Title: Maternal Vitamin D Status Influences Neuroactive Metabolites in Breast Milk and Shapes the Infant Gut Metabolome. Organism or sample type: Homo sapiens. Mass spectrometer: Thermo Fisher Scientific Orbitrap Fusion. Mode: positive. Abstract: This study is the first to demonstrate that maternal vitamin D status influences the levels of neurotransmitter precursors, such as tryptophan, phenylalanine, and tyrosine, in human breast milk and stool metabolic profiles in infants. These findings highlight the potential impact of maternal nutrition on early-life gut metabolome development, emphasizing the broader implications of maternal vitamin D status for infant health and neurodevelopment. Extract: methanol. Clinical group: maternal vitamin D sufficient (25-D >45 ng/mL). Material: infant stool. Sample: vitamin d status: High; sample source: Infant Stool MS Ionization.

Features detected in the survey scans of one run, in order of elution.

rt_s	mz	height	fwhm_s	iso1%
768	480.295	2.1e4	8	-
768	468.255	3.6e4	11	-
769	266.107	2.1e4	8	-
769	371.329	5.6e4	7	-
769	156.102	2.6e4	9	-
770	635.384	7.0e4	9	32
770	534.348	2.1e4	8	-
770	517.321	2.0e4	10	-
771	446.220	2.4e4	8	-
771	363.254	2.3e4	11	38
771	498.781	7.5e4	13	-
771	418.233	1.9e4	8	-
772	480.781	3.4e4	11	32
773	510.319	1.0e5	13	48
773	506.236	8.3e4	12	-
773	505.733	7.0e4	11	-
773	360.207	5.0e4	9	-
773	368.720	2.1e4	9	31
773	507.237	5.0e4	12	54
774	444.205	4.4e4	7	26
774	501.806	4.1e4	8	52
774	488.292	8.9e4	11	-
774	506.738	3.7e4	9	-
774	499.283	3.7e4	12	47
774	490.268	3.5e4	9	45
774	498.251	3.2e4	13	56
775	360.708	2.0e4	9	-
775	512.797	1.9e4	8	-
775	177.127	1.9e4	7	-
775	370.280	2.0e4	11	-
775	511.322	1.9e4	13	-
776	524.335	6.8e4	9	50
776	470.261	8.8e4	8	25
776	588.248	1.9e4	8	37
778	236.939	2.5e4	31	-
778	348.722	4.4e4	10	-
779	519.320	4.4e4	13	-
779	520.264	2.9e4	12	-
779	357.236	2.2e4	7	-
779	340.209	1.4e5	8	39
